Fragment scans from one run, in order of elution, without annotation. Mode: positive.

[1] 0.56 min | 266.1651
123.044 100
222.112 23
112.112 17
136.063 11
145.028 9
124.047 8
165.055 8
177.057 6
137.057 6
223.112 6
163.040 5
84.082 5
129.138 5
144.049 4

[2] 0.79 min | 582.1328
257.046 100
295.055 86
433.085 84
287.054 79
163.035 57
558.016 55
431.079 53
329.027 53
409.090 49
231.067 48
147.041 46
139.040 44
275.054 43
313.070 40

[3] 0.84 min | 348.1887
222.113 100
123.045 92
293.178 14
223.118 12
202.105 12
165.056 12
112.111 11
145.053 10
108.044 9
287.104 9
208.079 8
166.055 8
107.052 8
212.984 7

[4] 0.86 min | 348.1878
222.114 100
123.042 79
293.185 21
165.054 14
202.106 12
223.124 11
240.085 9
227.081 8
293.141 8
145.049 8
346.092 8
99.044 7
119.048 6
216.131 6

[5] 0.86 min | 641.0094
602.027 100
518.005 16
540.002 12
581.992 8
622.049 7
603.034 7
597.960 7
359.665 7
154.128 6
287.019 6
325.078 6
335.083 6
465.012 6
467.527 6

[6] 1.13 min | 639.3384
602.023 100
222.112 98
639.333 50
219.147 45
293.186 38
291.170 15
223.113 14
582.015 12
518.008 10
562.004 10
439.273 9
538.021 9
621.312 9
457.277 8

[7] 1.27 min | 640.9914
602.020 100
582.019 20
518.007 16
603.017 16
393.973 10
455.986 8
219.148 7
540.002 7
222.117 7
562.012 7
637.975 6
405.079 6
147.042 6
371.965 5

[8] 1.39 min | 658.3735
658.370 100
602.006 33
201.050 10
603.018 9
326.873 9
410.955 9
163.019 8
373.221 8
541.865 8
463.115 8
518.022 8
423.077 8
614.066 8
355.149 8

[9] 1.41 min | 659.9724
657.368 100
658.363 38
602.027 16
659.977 6
333.150 5
582.015 5
641.563 5
128.103 5
314.200 5
455.991 4
121.064 4
541.004 4
601.949 4
190.103 4

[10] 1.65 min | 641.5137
602.023 100
603.033 22
582.021 20
540.010 10
622.028 9
455.992 7
517.995 7
393.972 7
637.974 6
604.020 6
562.013 6
477.980 5
125.993 5
159.079 5

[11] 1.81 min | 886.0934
265.069 100
644.014 57
622.020 15
645.024 14
266.077 13
884.493 9
265.019 7
337.090 7
711.796 6
321.180 6
812.273 6
125.031 6
346.173 6
501.211 6

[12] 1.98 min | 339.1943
164.071 100
136.074 79
165.075 11
182.079 10
137.075 6
300.943 5
170.067 5
113.978 5
312.102 4
297.030 4
147.983 4
240.042 4

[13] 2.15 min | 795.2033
263.140 100
110.071 47
310.137 21
311.133 20
729.931 19
283.138 15
421.197 14
350.145 14
711.922 14
155.082 13
213.090 12
711.958 11
540.008 11
264.136 10

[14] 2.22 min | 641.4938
602.024 100
582.025 13
603.031 13
540.008 10
637.979 8
639.983 8
630.995 7
160.073 7
622.013 6
293.195 6
501.989 6
516.231 6
313.215 5
456.013 5

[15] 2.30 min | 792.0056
263.139 100
110.072 40
264.141 21
310.141 18
311.135 16
464.217 13
213.087 11
729.932 10
155.080 10
655.290 8
283.142 8
627.288 7
301.133 7
711.920 7

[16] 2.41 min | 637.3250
344.173 100
343.168 37
637.324 26
345.173 21
469.256 15
602.026 9
470.263 8
512.229 7
513.236 5
510.226 4
292.062 4
343.067 4
258.157 4
229.117 4

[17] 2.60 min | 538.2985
538.298 100
133.085 17
177.115 15
393.154 8
349.193 6
222.111 6
89.062 6
259.110 6
391.160 6
175.096 5
130.064 5
399.131 5
535.293 5
535.789 5

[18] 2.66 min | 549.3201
133.085 100
177.114 50
89.059 28
221.141 25
494.008 14
494.225 9
243.122 8
375.216 8
437.239 7
315.019 7
203.010 7
195.122 7
391.198 7
436.227 6

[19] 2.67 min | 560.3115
560.310 100
133.086 14
177.115 10
557.803 4
221.142 4
178.117 3
144.078 3
166.090 3
557.294 3
134.088 2
283.176 2
284.134 2
558.390 2
89.057 2

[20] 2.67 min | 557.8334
177.113 100
133.084 73
221.139 53
144.072 32
199.091 28
283.175 23
287.156 22
277.098 20
233.069 19
188.105 19
525.283 16
131.073 16
251.080 16
166.089 16

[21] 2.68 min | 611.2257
449.172 100
450.173 36
291.115 28
263.119 9
292.114 7
594.339 5
468.256 4
492.185 3

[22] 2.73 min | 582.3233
582.322 100
133.086 9
177.112 7
579.816 4
579.316 4
144.077 3
558.010 3
221.140 3
580.319 3
199.096 2
89.060 2
166.090 2
188.103 2
525.281 1

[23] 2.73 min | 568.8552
133.086 100
177.113 63
89.060 24
283.176 15
221.136 9
331.169 9
375.211 7
551.288 7
144.083 7
134.090 7
155.098 6
243.118 5
239.149 5
113.062 5

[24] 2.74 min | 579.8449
133.086 100
177.114 79
89.059 40
221.139 30
283.173 25
144.077 22
199.096 19
419.158 16
419.231 15
309.188 15
463.251 14
151.042 14
262.133 14
284.137 13

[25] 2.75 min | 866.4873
866.486 100

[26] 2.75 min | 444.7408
396.332 100
444.740 54
397.323 39
128.070 15
145.024 13
178.057 13
129.053 13
112.038 12
227.146 11
261.181 11
202.113 11
249.001 11
185.113 11
260.136 10

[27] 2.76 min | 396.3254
396.326 100
257.042 5
245.040 4
207.055 4
277.088 3
251.080 3
377.102 3
166.155 2
189.043 2
164.145 2
163.003 2
203.081 2
123.043 1
314.046 1

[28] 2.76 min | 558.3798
558.377 100
133.081 4
299.095 3
115.074 3
295.067 3
283.166 2
318.103 2
89.061 2
315.129 2
174.043 2
396.323 2
320.127 2
233.070 2
297.074 2

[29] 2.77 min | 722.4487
722.445 100
720.429 6
622.024 1
133.068 1
222.123 1
305.172 1
177.095 1
242.120 1
514.416 1
223.109 1
229.104 1
384.101 1
695.011 1
528.442 1

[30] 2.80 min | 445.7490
398.342 100
445.749 72
399.345 33
400.346 6
98.096 5

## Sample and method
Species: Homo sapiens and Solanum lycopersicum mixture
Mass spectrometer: maXis
Study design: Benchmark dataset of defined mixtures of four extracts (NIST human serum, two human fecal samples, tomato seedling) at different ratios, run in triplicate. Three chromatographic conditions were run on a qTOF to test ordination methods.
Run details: extract: 70/30 methanol/water, SPE Oasis HLB; material: mixture of human serum (NIST SRM 1950), human fecal extracts and tomato seedling extract; serum percent: 25
Data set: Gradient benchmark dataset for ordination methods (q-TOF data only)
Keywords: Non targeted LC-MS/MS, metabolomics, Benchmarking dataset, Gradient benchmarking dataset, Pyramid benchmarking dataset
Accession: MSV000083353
